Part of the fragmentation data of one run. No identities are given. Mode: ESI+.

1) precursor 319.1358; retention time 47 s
strong (>30%): 319.1351 177.0538 234.1109
medium (5-30%): 145.0276 139.0373 116.0691 159.0882 95.0512 121.0271 117.0343
weak (<5%): 132.1013 149.0591 86.0943 178.0559

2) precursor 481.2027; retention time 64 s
strong (>30%): 319.1487 277.1275 317.1334
medium (5-30%): 302.1228 481.2081 320.1525 136.0605 145.0318 177.0514 298.0953 300.1098 275.1136 303.1251 291.1035

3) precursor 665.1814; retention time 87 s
strong (>30%): 622.0276 295.1281 166.0856
medium (5-30%): 120.0805 623.0298 296.1311 278.1006
weak (<5%): 540.0033 167.0893 232.0964

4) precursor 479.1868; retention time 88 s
strong (>30%): 317.1359
medium (5-30%): 300.1073 275.1177 318.1414 479.1870 282.1014 181.0940 163.0378 243.1336 151.0752 276.1167 136.0747 138.0669 301.1115

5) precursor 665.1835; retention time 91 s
strong (>30%): 622.0280 295.1281 166.0862
medium (5-30%): 120.0802 623.0293 296.1306 278.1030 167.0888
weak (<5%): 232.0962 540.0041

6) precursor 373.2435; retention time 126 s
strong (>30%): 163.0381
medium (5-30%): 164.0418 135.0437 145.0272 147.0434
weak (<5%): 86.0955

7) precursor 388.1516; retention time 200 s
strong (>30%): 163.0381
medium (5-30%): 135.0430 145.0597 220.0948 145.0282 164.0416 195.0101 129.1019 252.0689 340.1681 207.0638 130.0510 117.0312
weak (<5%): 308.1964

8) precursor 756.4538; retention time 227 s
strong (>30%): 756.4530
medium (5-30%): 754.4386
weak (<5%): 303.0490

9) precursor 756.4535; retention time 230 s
strong (>30%): 756.4525
medium (5-30%): 754.4398
weak (<5%): 129.1004 303.0482 414.2317 283.1395 197.1242 110.0730 147.0779 173.1269 283.1711 415.2381 229.1550 242.1518

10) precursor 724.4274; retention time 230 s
strong (>30%): 724.4272

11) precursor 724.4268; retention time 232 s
strong (>30%): 724.4264
weak (<5%): 722.4139 136.0743 129.0997 183.1481

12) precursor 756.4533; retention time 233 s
strong (>30%): 756.4528
medium (5-30%): 738.4425
weak (<5%): 739.4444 754.4390 740.4463

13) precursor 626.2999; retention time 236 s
strong (>30%): 623.0306
medium (5-30%): 624.0328 129.1016 541.0059 175.0769 219.1004 590.2763 608.2853 137.0594 163.0746
weak (<5%): 120.0802 281.1514 136.0748 622.0273

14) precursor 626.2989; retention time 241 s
strong (>30%): 624.2794 623.0309
medium (5-30%): 624.0328 219.1016
weak (<5%): 434.2182 311.1270 137.0593 136.1104

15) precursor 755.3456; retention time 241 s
strong (>30%): 738.4432 739.4456
medium (5-30%): 740.4479
weak (<5%): 737.3315

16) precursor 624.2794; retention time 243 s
strong (>30%): 622.0283
medium (5-30%): 624.2795 540.0045
weak (<5%): 477.9895 558.0135

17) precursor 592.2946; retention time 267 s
strong (>30%): 397.3095
medium (5-30%): 398.3152 169.0864 574.2846 125.0957 265.1575 299.2354 171.0819 435.2537 556.2687 417.2442 129.1022 132.0109 271.2037

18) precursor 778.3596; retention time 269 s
strong (>30%): 778.3581
medium (5-30%): 308.0920 760.3520 631.3007 435.2555 179.0482 417.2409 649.3124 613.2945 632.3044 129.1010 703.3348 110.0708 650.3145

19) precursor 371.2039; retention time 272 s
strong (>30%): 371.2031
medium (5-30%): 325.1628

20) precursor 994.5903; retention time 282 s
strong (>30%): 506.3109 299.1637 453.2641 511.2666 471.2746 435.2533 507.3148
medium (5-30%): 355.2266 281.1531 417.2426 337.2158 409.2726 454.2671 472.2775

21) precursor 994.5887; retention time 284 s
strong (>30%): 511.2665 506.3120 299.1633 471.2736 453.2629 507.3106 435.2542 355.2266
medium (5-30%): 417.2420 472.2788 281.1520 300.1667 454.2664 409.2725

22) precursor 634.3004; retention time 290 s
strong (>30%): 487.2476
medium (5-30%): 285.1251 293.1381 488.2495 179.0485 366.2107 469.2348 559.2714 291.1948 634.3008 367.1993 384.2249 162.0219 337.1163

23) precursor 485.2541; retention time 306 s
strong (>30%): 211.0951 485.2522
medium (5-30%): 165.0910 212.0991 193.0833 281.1503 207.1030 177.0577 151.0766 237.1273 467.2389
weak (<5%): 139.0732 411.2139 343.1947

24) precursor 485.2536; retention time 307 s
strong (>30%): 211.0950 485.2535
medium (5-30%): 165.0907 177.0541 193.0854 212.1006 281.1576 135.0789 151.0739 153.0876 157.1030 149.0991 83.0488 213.1254

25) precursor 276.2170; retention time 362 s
strong (>30%): 276.2180
medium (5-30%): 177.1000 274.2702 176.0924 164.0935 149.0721
weak (<5%): 190.1121 150.0845 107.0479 106.0848 178.1033

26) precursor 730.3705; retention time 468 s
strong (>30%): 730.3690 325.1257 343.1354 427.2293
medium (5-30%): 167.0305 344.1393 326.1258 428.2342 184.0719
weak (<5%): 181.0838 557.2147 197.0796 641.3073 155.1430

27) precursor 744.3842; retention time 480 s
strong (>30%): 744.3854 339.1411
medium (5-30%): 357.1515 427.2312 340.1494 325.1229 428.2303
weak (<5%): 167.0314 343.1375 571.2316 358.1604 441.2420 195.0983 655.3310

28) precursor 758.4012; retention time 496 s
strong (>30%): 758.4009 339.1410 357.1518
medium (5-30%): 184.0723 441.2450
weak (<5%): 340.1443 353.1583 442.2481 358.1546 167.0327 195.0997 371.1635 585.2589 655.3246

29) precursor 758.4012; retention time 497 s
strong (>30%): 758.4020 339.1405 357.1516
medium (5-30%): 184.0732 441.2445 340.1440 442.2502 358.1555 585.2547
weak (<5%): 167.0296 195.0981 353.1561 127.0372 371.1629

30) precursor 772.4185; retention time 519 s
strong (>30%): 184.0721
medium (5-30%): 772.4174 325.1237
weak (<5%): 185.0759 343.1360

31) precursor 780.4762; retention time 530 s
strong (>30%): 184.0725
medium (5-30%): 167.0699 127.0375 317.1597 183.1742 197.0815 109.0253 97.0284 181.0853 185.0750
weak (<5%): 211.0967 155.1435 331.1709 299.1468

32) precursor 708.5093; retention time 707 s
strong (>30%): 663.4523 607.3917 551.3278 495.2668 664.4558 608.3970 552.3313
medium (5-30%): 496.2701 665.4594 439.2024 609.3999 553.3295
weak (<5%): 497.2749 551.2549

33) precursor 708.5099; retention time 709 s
strong (>30%): 551.3264 607.3892 663.4539 495.2672 608.3934 664.4537 552.3333
medium (5-30%): 496.2719 439.2007 440.2050 553.3320 665.4481
weak (<5%): 609.4202

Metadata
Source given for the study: food metagenome
Mass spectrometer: maXis
Setting: solid material, frozen
Food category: food_source_plant
Extract: ethanol-water (19:1)
Material: Salsa_verde_or_salsa_green
Method: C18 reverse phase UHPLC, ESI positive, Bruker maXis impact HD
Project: GFOP - Food - Beverage - Data set 1
Tags: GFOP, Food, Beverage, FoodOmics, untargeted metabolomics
